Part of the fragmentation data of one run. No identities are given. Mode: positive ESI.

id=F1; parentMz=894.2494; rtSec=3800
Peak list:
184.0086 -- 74.5
185.0838 -- 10.5
207.0016 -- 8.0
237.0096 -- 100.0
266.9830 -- 6.4
281.0611 -- 8.5
296.9834 -- 4.3
311.0228 -- 12.7
340.9816 -- 5.7
355.0212 -- 12.0
371.0590 -- 13.7
414.9926 -- 4.1
429.1080 -- 7.9
445.1599 -- 6.7
503.1213 -- 5.7
709.7094 -- 6.0
END

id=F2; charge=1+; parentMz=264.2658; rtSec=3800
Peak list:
108.8767 -- 9.7
125.1063 -- 8.4
128.9654 -- 4.6
135.1689 -- 22.1
149.0596 -- 19.7
150.1303 -- 5.1
161.1776 -- 5.9
165.2051 -- 4.1
178.1831 -- 35.4
204.2013 -- 100.0
222.1195 -- 4.4
246.2449 -- 41.3
247.2922 -- 36.6
END

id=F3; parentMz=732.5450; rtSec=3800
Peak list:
184.0280 -- 38.0
364.2487 -- 28.2
369.2993 -- 8.4
420.3169 -- 11.0
435.3270 -- 49.5
437.4391 -- 5.4
599.4934 -- 50.2
697.5496 -- 5.9
714.6792 -- 7.4
715.6122 -- 100.0
END

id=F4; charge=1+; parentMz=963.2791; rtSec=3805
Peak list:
329.1239 -- 15.4
333.2488 -- 13.9
353.1263 -- 15.5
599.4754 -- 16.5
601.8357 -- 13.8
605.4877 -- 20.1
606.5224 -- 32.7
615.5347 -- 32.8
617.5629 -- 35.7
618.5310 -- 23.2
685.6219 -- 22.1
763.6139 -- 14.9
790.6884 -- 18.5
899.8022 -- 16.5
902.8234 -- 23.3
903.8057 -- 17.1
904.5367 -- 22.3
927.6938 -- 38.7
935.3998 -- 17.7
944.9062 -- 66.4
945.7896 -- 100.0
946.8198 -- 28.5
END

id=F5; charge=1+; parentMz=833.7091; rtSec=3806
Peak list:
183.9944 -- 100.0
448.2738 -- 7.3
449.4152 -- 7.2
774.5598 -- 27.0
790.5547 -- 5.2
815.6421 -- 15.9
END

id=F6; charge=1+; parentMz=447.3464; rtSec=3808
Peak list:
85.0486 -- 18.8
99.0527 -- 17.8
141.0246 -- 70.9
148.9326 -- 6.6
288.9904 -- 100.0
307.0637 -- 30.9
430.9338 -- 7.9
END

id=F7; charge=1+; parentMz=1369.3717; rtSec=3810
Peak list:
281.0390 -- 12.6
326.0314 -- 6.4
355.1133 -- 5.1
369.0712 -- 12.4
659.7053 -- 22.4
722.2811 -- 13.1
725.4542 -- 39.5
735.6816 -- 11.8
823.4766 -- 72.3
1052.7351 -- 22.0
1318.3340 -- 13.7
1319.2920 -- 27.5
1335.3562 -- 100.0
1351.7792 -- 13.6
END

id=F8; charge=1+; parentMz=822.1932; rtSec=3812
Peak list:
149.0439 -- 16.7
184.0720 -- 100.0
209.0466 -- 33.9
211.0257 -- 19.9
223.0621 -- 49.9
225.0412 -- 33.9
227.0206 -- 35.2
228.9997 -- 11.3
254.9974 -- 10.3
268.9768 -- 11.5
269.0131 -- 50.5
270.9924 -- 16.7
271.0286 -- 10.5
283.0285 -- 41.5
285.0078 -- 36.6
285.0439 -- 14.2
299.0594 -- 12.5
313.0208 -- 14.1
327.0361 -- 21.7
342.9955 -- 11.5
344.9769 -- 16.8
359.0256 -- 14.8
END

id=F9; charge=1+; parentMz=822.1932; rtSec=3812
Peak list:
184.0184 -- 17.4
192.9575 -- 26.3
206.9942 -- 35.0
238.9453 -- 18.4
252.9451 -- 100.0
267.0152 -- 85.5
281.0281 -- 15.6
312.9899 -- 39.1
326.9961 -- 77.1
341.0277 -- 47.0
387.0044 -- 38.2
401.0268 -- 49.4
406.2856 -- 7.5
415.0612 -- 15.7
461.1085 -- 17.8
475.0428 -- 14.8
523.4529 -- 11.9
641.6531 -- 7.5
762.6115 -- 14.6
763.5525 -- 48.2
791.5195 -- 7.5
792.3817 -- 9.5
END

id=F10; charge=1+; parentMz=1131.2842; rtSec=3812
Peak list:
267.0139 -- 23.4
280.9838 -- 16.1
325.9448 -- 11.4
326.9645 -- 17.2
341.0506 -- 45.2
341.9713 -- 10.5
343.0073 -- 13.5
355.0211 -- 100.0
356.0530 -- 41.3
357.0789 -- 23.1
371.0941 -- 57.0
372.0138 -- 27.9
373.1909 -- 15.7
429.2073 -- 50.9
430.1326 -- 30.2
431.1432 -- 12.8
445.1375 -- 58.6
446.1279 -- 44.0
447.0903 -- 28.8
503.2502 -- 10.2
505.2085 -- 11.6
521.2427 -- 10.8
END

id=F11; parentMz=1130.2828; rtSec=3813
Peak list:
250.9966 -- 7.6
266.9759 -- 21.4
281.0349 -- 30.3
325.0419 -- 10.2
326.9736 -- 5.5
341.0612 -- 42.2
355.0660 -- 100.0
359.1158 -- 5.2
371.0657 -- 80.2
429.1115 -- 50.7
445.1070 -- 66.8
503.1450 -- 13.3
519.1533 -- 19.8
521.2810 -- 4.1
END

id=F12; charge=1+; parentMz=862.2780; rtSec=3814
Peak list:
206.9817 -- 9.2
237.0640 -- 100.0
311.0260 -- 18.5
355.0236 -- 9.7
371.0264 -- 11.0
385.0673 -- 6.1
429.1433 -- 4.6
445.0768 -- 7.8
459.1274 -- 6.8
533.1663 -- 5.1
607.0847 -- 5.2
802.6040 -- 9.4
803.6218 -- 5.4
END

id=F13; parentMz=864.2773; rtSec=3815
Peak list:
184.0007 -- 5.6
206.8976 -- 8.9
236.9838 -- 100.0
237.9907 -- 31.6
238.9724 -- 32.9
281.0370 -- 4.6
311.0580 -- 12.0
313.0199 -- 6.4
354.9999 -- 5.1
356.0579 -- 4.5
371.1346 -- 10.4
372.0722 -- 6.0
385.1884 -- 4.5
447.1065 -- 5.7
459.0900 -- 4.6
461.1544 -- 5.2
521.1395 -- 4.6
609.2131 -- 4.8
681.5199 -- 19.5
723.6313 -- 58.8
804.5741 -- 9.9
805.5370 -- 92.2
END

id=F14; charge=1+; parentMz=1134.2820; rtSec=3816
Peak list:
250.9521 -- 24.8
267.0149 -- 26.4
281.0186 -- 33.5
281.9086 -- 28.3
325.0711 -- 17.9
341.1100 -- 41.5
342.0067 -- 34.8
343.0930 -- 49.5
355.0463 -- 100.0
356.0027 -- 59.3
356.9567 -- 70.3
359.0783 -- 26.5
371.2260 -- 83.3
372.1382 -- 72.5
373.1242 -- 79.8
429.1497 -- 62.6
430.0533 -- 24.6
431.0222 -- 58.2
445.0726 -- 41.3
446.1670 -- 38.4
447.0575 -- 73.2
448.0907 -- 22.0
END

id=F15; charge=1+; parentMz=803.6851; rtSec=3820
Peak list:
184.0240 -- 100.0
185.0086 -- 22.9
186.0056 -- 6.5
662.6024 -- 6.5
785.7089 -- 20.4
END

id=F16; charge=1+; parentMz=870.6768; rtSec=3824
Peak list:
183.9795 -- 100.0
185.0234 -- 27.5
186.0107 -- 7.9
685.7538 -- 14.4
852.7980 -- 4.1
END

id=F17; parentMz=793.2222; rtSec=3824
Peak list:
183.9947 -- 100.0
184.9991 -- 29.7
186.0024 -- 16.8
206.9828 -- 28.5
207.9673 -- 17.8
208.9603 -- 11.3
220.9979 -- 14.4
221.9755 -- 12.7
266.9905 -- 25.0
268.0212 -- 13.6
268.9374 -- 13.8
281.0833 -- 28.1
282.1171 -- 17.3
283.0623 -- 16.9
341.0029 -- 14.1
342.1160 -- 10.9
342.9940 -- 19.5
355.0507 -- 11.1
356.0968 -- 11.7
417.1331 -- 12.0
651.5494 -- 19.7
652.5854 -- 27.0
END

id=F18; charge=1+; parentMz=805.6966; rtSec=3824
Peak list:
124.9990 -- 4.3
184.0719 -- 100.0
185.0755 -- 23.1
186.0762 -- 10.8
END

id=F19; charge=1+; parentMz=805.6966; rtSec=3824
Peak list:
183.9975 -- 100.0
184.9890 -- 27.1
185.9989 -- 14.1
664.6581 -- 5.0
681.6274 -- 11.7
746.5829 -- 4.7
787.7242 -- 16.5
END

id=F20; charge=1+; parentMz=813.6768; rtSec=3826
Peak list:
184.0322 -- 100.0
185.0492 -- 11.7
652.6704 -- 6.3
673.6270 -- 8.2
796.6764 -- 22.8
END

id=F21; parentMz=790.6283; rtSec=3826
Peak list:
183.9637 -- 100.0
184.8970 -- 8.0
206.9202 -- 10.1
221.0617 -- 10.4
267.0470 -- 9.2
281.0457 -- 10.2
341.0158 -- 13.0
355.0926 -- 9.0
415.1043 -- 4.4
605.6146 -- 12.5
END

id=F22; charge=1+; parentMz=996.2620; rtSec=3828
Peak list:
207.0294 -- 4.9
237.0011 -- 100.0
238.0579 -- 37.0
267.0290 -- 7.7
281.0617 -- 7.0
311.1033 -- 20.1
312.0825 -- 11.8
341.0563 -- 6.1
355.0971 -- 12.1
356.0661 -- 5.3
371.0888 -- 8.8
372.1208 -- 6.5
385.1027 -- 6.1
386.1298 -- 4.0
429.1401 -- 9.9
430.1513 -- 6.7
445.2219 -- 7.1
459.1798 -- 4.4
503.0603 -- 6.3
534.1606 -- 7.6
607.2914 -- 5.1
608.2036 -- 6.1
END

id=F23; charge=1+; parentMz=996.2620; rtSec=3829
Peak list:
207.0886 -- 5.4
237.0183 -- 100.0
280.9975 -- 5.6
311.1379 -- 14.4
341.0901 -- 7.0
355.0387 -- 13.6
371.0304 -- 12.6
385.1688 -- 4.7
429.1160 -- 14.1
445.1542 -- 7.7
459.1527 -- 5.2
503.2327 -- 4.5
533.1868 -- 4.3
607.0991 -- 6.9
END

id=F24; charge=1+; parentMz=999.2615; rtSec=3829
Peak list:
184.0723 -- 12.1
223.0622 -- 4.2
237.0775 -- 100.0
238.0781 -- 42.2
239.0737 -- 26.6
240.0778 -- 7.0
311.0979 -- 4.1
END

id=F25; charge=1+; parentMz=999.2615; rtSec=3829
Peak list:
207.0882 -- 6.7
237.0059 -- 100.0
238.0070 -- 41.1
239.0164 -- 39.5
240.0720 -- 12.8
311.0626 -- 12.7
312.1320 -- 7.5
313.0992 -- 5.9
355.1160 -- 7.1
355.9750 -- 5.3
357.0809 -- 11.1
372.1495 -- 13.3
429.0900 -- 8.8
430.0536 -- 11.0
431.1608 -- 5.5
447.0863 -- 8.8
460.2516 -- 6.5
505.1635 -- 6.2
608.2542 -- 6.6
610.0590 -- 5.6
815.7800 -- 19.5
816.7822 -- 14.0
END

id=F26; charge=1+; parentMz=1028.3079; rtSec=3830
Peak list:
237.0774 -- 100.0
238.0778 -- 21.5
239.0743 -- 15.5
311.0962 -- 5.7
END

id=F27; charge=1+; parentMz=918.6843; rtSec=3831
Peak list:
184.0402 -- 27.9
526.2925 -- 26.3
552.2651 -- 95.6
554.8277 -- 30.8
575.7363 -- 19.0
588.4520 -- 19.2
606.3954 -- 87.3
607.4296 -- 22.6
614.5552 -- 26.4
620.4786 -- 21.2
632.3761 -- 29.8
637.4404 -- 54.2
638.5635 -- 41.8
733.6217 -- 100.0
734.6334 -- 25.6
735.5930 -- 90.6
762.5918 -- 19.9
858.5969 -- 99.5
859.5452 -- 93.1
882.6395 -- 18.8
899.9902 -- 51.4
900.8533 -- 55.8
END

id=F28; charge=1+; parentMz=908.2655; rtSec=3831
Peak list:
206.9850 -- 10.9
237.0028 -- 100.0
281.0219 -- 8.8
311.0480 -- 13.3
341.0741 -- 8.1
355.0885 -- 14.3
371.0533 -- 16.2
429.0299 -- 16.2
445.1524 -- 7.0
503.1374 -- 4.8
END

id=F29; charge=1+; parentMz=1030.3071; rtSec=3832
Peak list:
223.0614 -- 5.2
237.0774 -- 100.0
238.0782 -- 41.1
239.0743 -- 36.0
261.8938 -- 4.4
269.1245 -- 4.1
483.8381 -- 5.3
531.9763 -- 5.0
625.5785 -- 5.0
878.9582 -- 4.4
1016.3091 -- 4.1
END

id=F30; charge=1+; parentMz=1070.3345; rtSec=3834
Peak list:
280.9062 -- 6.6
324.9969 -- 22.6
327.0906 -- 17.0
355.0594 -- 69.9
371.2010 -- 35.4
429.1019 -- 32.2
445.1949 -- 100.0
461.4622 -- 22.8
519.2875 -- 20.0
539.5148 -- 13.5
547.6096 -- 22.4
667.2312 -- 11.0
686.7071 -- 17.5
741.2521 -- 27.0
826.9047 -- 12.0
947.0695 -- 16.1
949.9746 -- 15.2
963.2209 -- 7.6
993.9614 -- 19.3
1021.1554 -- 18.3
1052.7452 -- 10.7
1054.0002 -- 8.7
END

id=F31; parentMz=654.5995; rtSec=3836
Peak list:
339.2448 -- 26.2
341.3001 -- 10.2
353.2459 -- 9.3
355.2656 -- 33.1
381.2299 -- 6.3
549.5605 -- 6.8
618.8407 -- 6.4
619.5985 -- 53.8
624.6785 -- 5.5
634.6732 -- 7.1
635.6721 -- 16.5
636.6887 -- 100.0
637.5719 -- 58.0
END

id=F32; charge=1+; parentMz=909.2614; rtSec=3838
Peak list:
184.0721 -- 23.9
223.0623 -- 8.1
237.0778 -- 100.0
238.0784 -- 23.4
239.0743 -- 18.1
311.0962 -- 4.7
END

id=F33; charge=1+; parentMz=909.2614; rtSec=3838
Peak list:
206.9194 -- 8.4
236.9747 -- 100.0
237.9581 -- 35.3
239.0135 -- 24.6
280.9612 -- 7.6
283.0270 -- 4.8
310.9897 -- 11.6
312.0831 -- 5.9
313.0826 -- 5.7
341.0048 -- 5.8
354.9891 -- 13.0
356.0952 -- 6.5
356.9716 -- 9.5
371.0745 -- 10.2
429.0984 -- 8.4
430.0975 -- 4.6
431.1046 -- 6.8
447.1340 -- 4.6
850.6644 -- 5.0
891.7161 -- 6.6
892.6473 -- 13.4
893.6638 -- 4.7
END

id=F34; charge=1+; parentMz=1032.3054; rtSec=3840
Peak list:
238.0652 -- 4.6
982.2001 -- 12.3
983.2207 -- 100.0
END

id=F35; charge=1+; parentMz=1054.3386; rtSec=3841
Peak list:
434.2777 -- 9.3
460.3824 -- 9.6
495.4200 -- 26.8
500.8121 -- 11.8
503.1928 -- 9.6
754.7653 -- 11.7
770.7959 -- 10.4
842.0442 -- 15.9
869.7831 -- 17.0
870.8419 -- 41.0
871.7559 -- 23.0
896.6385 -- 12.0
969.8940 -- 9.6
977.3185 -- 100.0
980.0132 -- 9.7
985.6770 -- 10.8
993.1376 -- 15.1
994.3717 -- 9.5
995.1115 -- 16.6
995.7986 -- 11.3
1036.6061 -- 20.4
1037.5957 -- 14.4
END

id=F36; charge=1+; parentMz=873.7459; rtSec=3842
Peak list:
183.9863 -- 100.0
210.1799 -- 8.7
489.5101 -- 5.7
599.4841 -- 18.2
600.5894 -- 9.3
686.6917 -- 4.9
688.7233 -- 32.5
690.1365 -- 12.2
690.9365 -- 7.7
733.5048 -- 85.0
797.7151 -- 6.8
814.0105 -- 21.3
814.6461 -- 75.5
815.6388 -- 50.7
817.6893 -- 5.4
831.0673 -- 6.2
831.7203 -- 64.5
837.6101 -- 8.6
841.8352 -- 6.7
855.7273 -- 66.7
856.6840 -- 52.9
857.5254 -- 7.9
END

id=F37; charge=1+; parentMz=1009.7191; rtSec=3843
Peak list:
242.0927 -- 37.7
341.0302 -- 18.4
372.2689 -- 24.1
400.2423 -- 58.7
406.4634 -- 69.9
585.5953 -- 31.3
621.2147 -- 28.2
719.4421 -- 33.1
741.8210 -- 18.3
745.6937 -- 21.8
782.8619 -- 39.1
826.6759 -- 100.0
827.7814 -- 23.5
843.6460 -- 26.1
868.8553 -- 31.6
876.5702 -- 29.0
890.0284 -- 17.4
932.9834 -- 20.9
933.7267 -- 30.6
950.7002 -- 61.1
974.3749 -- 21.5
991.6709 -- 93.9
END

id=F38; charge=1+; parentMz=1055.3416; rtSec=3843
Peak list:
236.9998 -- 100.0
266.8373 -- 17.7
355.1436 -- 52.1
405.1889 -- 37.2
420.3583 -- 21.5
429.1935 -- 21.9
447.5103 -- 28.0
505.1553 -- 26.3
519.1036 -- 27.5
563.2720 -- 25.3
593.1420 -- 39.1
614.4523 -- 21.3
651.5553 -- 18.6
653.2612 -- 39.2
703.3524 -- 18.9
741.3855 -- 23.9
847.5834 -- 18.5
872.9003 -- 41.6
979.2225 -- 76.6
997.5454 -- 28.5
1023.1432 -- 26.7
1038.6946 -- 67.9
END

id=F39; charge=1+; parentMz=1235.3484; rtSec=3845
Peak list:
281.0368 -- 7.3
429.1956 -- 12.4
503.2137 -- 20.7
616.7101 -- 6.9
632.5944 -- 6.5
828.1510 -- 100.0
828.8013 -- 14.2
830.8934 -- 7.0
835.1146 -- 6.4
918.8292 -- 32.5
919.5082 -- 13.1
962.7928 -- 7.5
968.7916 -- 6.2
1144.5409 -- 8.7
1186.1368 -- 14.6
1198.6295 -- 10.1
1200.2638 -- 4.9
END

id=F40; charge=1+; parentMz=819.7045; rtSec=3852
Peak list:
124.9990 -- 4.2
184.0720 -- 100.0
185.0755 -- 36.8
186.0762 -- 36.3
187.0797 -- 7.3
END

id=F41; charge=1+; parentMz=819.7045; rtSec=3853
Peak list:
183.9662 -- 100.0
184.9809 -- 46.4
185.9968 -- 47.5
187.0189 -- 11.9
760.5685 -- 10.8
790.0719 -- 7.3
801.6587 -- 34.9
END

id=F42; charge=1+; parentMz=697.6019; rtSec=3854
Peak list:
184.0640 -- 5.4
311.2620 -- 100.0
312.2716 -- 49.7
375.4483 -- 4.1
386.3036 -- 4.4
395.2610 -- 8.5
396.1944 -- 4.9
398.3770 -- 6.5
510.5826 -- 4.6
549.6663 -- 4.9
564.4565 -- 6.8
573.5463 -- 22.9
590.7104 -- 5.7
603.6324 -- 5.6
606.6494 -- 7.6
621.7990 -- 5.7
639.7155 -- 6.8
661.6592 -- 6.5
678.7432 -- 9.9
679.6226 -- 41.8
680.4795 -- 23.9
697.5967 -- 64.8
END

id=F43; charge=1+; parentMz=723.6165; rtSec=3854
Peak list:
184.0882 -- 43.1
185.1462 -- 32.5
364.2881 -- 22.5
365.3162 -- 21.0
383.2397 -- 45.4
384.3232 -- 20.9
409.2446 -- 22.0
423.2896 -- 20.3
424.3149 -- 29.9
425.4738 -- 44.3
426.4439 -- 21.2
439.3989 -- 83.9
599.5947 -- 39.2
604.6375 -- 77.2
618.4475 -- 55.5
663.6136 -- 24.8
664.5431 -- 29.8
665.6288 -- 27.9
672.5851 -- 23.7
705.7545 -- 73.5
706.6182 -- 100.0
714.8813 -- 32.3
END

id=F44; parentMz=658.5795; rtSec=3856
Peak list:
383.3421 -- 34.6
384.3257 -- 77.3
385.3281 -- 69.8
551.5638 -- 6.9
552.5747 -- 26.4
553.5138 -- 100.0
554.2300 -- 4.8
END

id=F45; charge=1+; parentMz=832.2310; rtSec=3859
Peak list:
149.0439 -- 31.2
167.0543 -- 11.6
184.0720 -- 84.0
185.0757 -- 8.5
221.0827 -- 35.9
225.0412 -- 19.7
239.0931 -- 23.8
281.0491 -- 27.3
285.0079 -- 27.3
299.0596 -- 51.4
341.0155 -- 11.8
344.9741 -- 12.4
355.0676 -- 100.0
359.0258 -- 29.5
400.9821 -- 6.9
415.0341 -- 19.9
418.9923 -- 5.7
429.0856 -- 5.6
772.6152 -- 4.7
END

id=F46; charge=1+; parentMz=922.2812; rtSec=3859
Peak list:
206.9993 -- 8.1
236.9671 -- 100.0
280.9459 -- 6.9
311.0410 -- 14.6
354.9865 -- 13.0
371.0034 -- 10.0
385.0337 -- 5.7
429.0386 -- 7.1
445.1176 -- 5.7
459.0402 -- 6.5
503.1617 -- 4.8
533.1526 -- 4.4
607.0834 -- 4.3
815.1688 -- 6.6
903.1874 -- 6.2
END

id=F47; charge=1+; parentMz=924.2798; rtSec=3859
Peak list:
223.0620 -- 5.0
237.0775 -- 100.0
238.0781 -- 23.4
239.0742 -- 20.6
311.0956 -- 5.1
END

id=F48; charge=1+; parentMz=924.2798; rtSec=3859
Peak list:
207.1135 -- 6.0
237.0457 -- 100.0
238.0689 -- 27.3
239.0818 -- 22.2
281.0848 -- 5.1
283.1055 -- 5.2
311.1285 -- 12.6
312.1237 -- 7.5
313.1276 -- 8.0
355.0727 -- 7.1
356.0618 -- 4.6
371.0586 -- 5.4
373.0450 -- 4.6
385.1883 -- 5.1
429.1804 -- 6.1
431.1869 -- 7.8
505.2050 -- 5.8
817.3795 -- 8.1
905.3091 -- 12.3
906.6975 -- 5.2
END

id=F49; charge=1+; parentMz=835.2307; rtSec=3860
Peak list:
149.0437 -- 65.1
167.0545 -- 21.6
184.0716 -- 21.0
221.0825 -- 63.7
222.0827 -- 20.5
223.0786 -- 21.4
225.0410 -- 39.9
239.0929 -- 42.6
281.0487 -- 35.4
285.0073 -- 36.9
286.0081 -- 29.6
299.0595 -- 67.9
300.0596 -- 49.4
301.0560 -- 39.5
355.0672 -- 100.0
356.0679 -- 95.8
357.0653 -- 92.9
358.0652 -- 44.6
359.0247 -- 30.1
360.0262 -- 25.2
361.0237 -- 28.0
417.0331 -- 21.5
END

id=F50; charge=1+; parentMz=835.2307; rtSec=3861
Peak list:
221.0637 -- 7.6
266.9979 -- 8.7
267.9239 -- 6.6
268.9572 -- 10.8
281.0005 -- 23.5
282.0000 -- 21.4
283.0181 -- 18.5
284.1252 -- 6.6
355.0492 -- 89.1
356.0620 -- 100.0
357.0482 -- 96.2
358.0702 -- 55.6
429.1151 -- 8.1
430.0835 -- 13.5
431.0668 -- 10.1
432.0585 -- 10.3
504.1924 -- 16.8
505.1622 -- 15.3
506.1007 -- 24.5
776.6603 -- 21.3
805.4661 -- 13.5
818.0687 -- 15.1
END

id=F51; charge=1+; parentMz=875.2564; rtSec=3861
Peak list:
183.9921 -- 8.2
690.9740 -- 4.9
733.5895 -- 86.7
734.6742 -- 56.7
815.6450 -- 13.5
816.6233 -- 5.4
831.5450 -- 100.0
832.6240 -- 56.1
857.7421 -- 5.1
END

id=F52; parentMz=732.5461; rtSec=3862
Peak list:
183.9619 -- 100.0
364.2399 -- 7.6
411.3079 -- 18.4
459.3988 -- 5.4
599.4460 -- 5.5
715.5387 -- 13.7
END

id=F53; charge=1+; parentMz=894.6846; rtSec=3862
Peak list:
183.9707 -- 100.0
613.4939 -- 4.6
614.5508 -- 4.0
709.7048 -- 10.3
835.7189 -- 4.9
876.7800 -- 8.9
END

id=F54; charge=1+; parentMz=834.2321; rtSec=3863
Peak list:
149.0439 -- 50.1
167.0542 -- 20.7
221.0826 -- 46.7
222.0829 -- 10.7
225.0414 -- 25.7
239.0933 -- 31.2
281.0495 -- 29.1
285.0074 -- 30.0
286.0087 -- 11.8
287.0058 -- 14.0
299.0598 -- 52.8
300.0596 -- 22.9
301.0570 -- 23.9
341.0146 -- 10.8
355.0676 -- 100.0
356.0687 -- 47.0
357.0657 -- 63.7
359.0258 -- 27.0
360.0268 -- 16.0
361.0243 -- 16.4
415.0326 -- 18.5
417.0332 -- 18.5
END

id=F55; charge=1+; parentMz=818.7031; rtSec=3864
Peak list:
184.0719 -- 100.0
185.0755 -- 29.5
186.0762 -- 20.4
END

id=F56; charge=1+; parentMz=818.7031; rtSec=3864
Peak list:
183.9897 -- 100.0
185.0016 -- 39.8
186.0076 -- 23.3
800.7233 -- 26.6
END

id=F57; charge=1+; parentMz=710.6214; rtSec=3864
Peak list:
409.3039 -- 14.8
410.3394 -- 37.0
411.3279 -- 32.0
412.3351 -- 18.3
413.3084 -- 13.4
435.3657 -- 4.6
436.3643 -- 14.9
437.3322 -- 26.6
438.3487 -- 51.4
439.3339 -- 47.2
464.5412 -- 6.5
465.3477 -- 9.7
548.4526 -- 5.6
549.5212 -- 12.4
575.4763 -- 6.5
576.5455 -- 35.8
577.5195 -- 100.0
646.6226 -- 4.4
665.4333 -- 5.2
692.7290 -- 7.2
693.5577 -- 33.0
END

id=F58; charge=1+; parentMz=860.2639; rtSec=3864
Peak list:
184.0766 -- 100.0
355.0862 -- 30.6
429.1471 -- 14.9
474.5234 -- 51.2
549.3801 -- 15.9
576.8976 -- 14.7
589.4699 -- 24.2
675.6781 -- 30.7
676.6230 -- 19.7
677.7820 -- 14.8
719.5077 -- 13.1
799.6277 -- 17.5
800.6432 -- 34.3
801.6067 -- 97.9
815.6865 -- 32.4
816.7396 -- 36.4
817.8289 -- 16.6
824.8890 -- 21.5
828.7675 -- 13.1
841.7052 -- 30.3
842.6833 -- 70.6
851.0654 -- 13.4
END

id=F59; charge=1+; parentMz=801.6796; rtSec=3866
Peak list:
184.0232 -- 100.0
185.0035 -- 13.2
661.6223 -- 95.6
784.6820 -- 19.6
END

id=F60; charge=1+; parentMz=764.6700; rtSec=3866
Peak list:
100.1115 -- 41.4
184.0719 -- 100.0
185.0753 -- 22.7
186.0760 -- 10.1
640.5974 -- 7.0
END

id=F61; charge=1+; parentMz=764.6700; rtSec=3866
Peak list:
183.9517 -- 96.6
185.0632 -- 32.7
185.9921 -- 14.1
508.4359 -- 6.4
579.5858 -- 7.6
618.6995 -- 5.0
623.4754 -- 93.2
640.5913 -- 100.0
648.5795 -- 4.5
665.5115 -- 4.2
676.6824 -- 5.2
705.4921 -- 7.0
706.6100 -- 4.7
719.5011 -- 4.3
720.7751 -- 4.5
746.5719 -- 12.2
END

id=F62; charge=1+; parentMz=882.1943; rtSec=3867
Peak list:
149.0440 -- 4.9
184.0719 -- 100.0
185.0758 -- 11.0
209.0462 -- 11.8
211.0258 -- 8.5
223.0620 -- 24.3
225.0410 -- 11.1
227.0206 -- 12.9
228.9996 -- 4.2
254.9973 -- 6.0
268.9765 -- 4.7
269.0127 -- 18.3
270.9919 -- 8.1
283.0284 -- 12.5
285.0079 -- 13.1
285.0445 -- 5.6
313.0209 -- 6.0
327.0360 -- 5.6
342.9948 -- 5.0
344.9764 -- 6.4
END

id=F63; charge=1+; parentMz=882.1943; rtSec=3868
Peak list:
184.0206 -- 27.9
192.9838 -- 18.2
207.0176 -- 33.1
238.9668 -- 31.9
252.9831 -- 100.0
266.9846 -- 63.1
281.0183 -- 15.2
299.0647 -- 7.1
313.0008 -- 41.1
327.0630 -- 56.7
341.0441 -- 33.0
372.9627 -- 8.1
387.0132 -- 31.3
400.9989 -- 30.7
415.0807 -- 8.3
447.0464 -- 6.1
461.0451 -- 17.6
475.1433 -- 8.7
535.1759 -- 5.9
740.6649 -- 29.2
822.6641 -- 7.1
863.7690 -- 6.5
END

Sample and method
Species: Mus musculus
Strain: C57BL/6J
Method: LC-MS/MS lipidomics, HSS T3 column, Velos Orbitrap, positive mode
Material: lung
Title: Lipidomics reveals dramatic lipid compositional changes in the maturing postnatal lung
Repository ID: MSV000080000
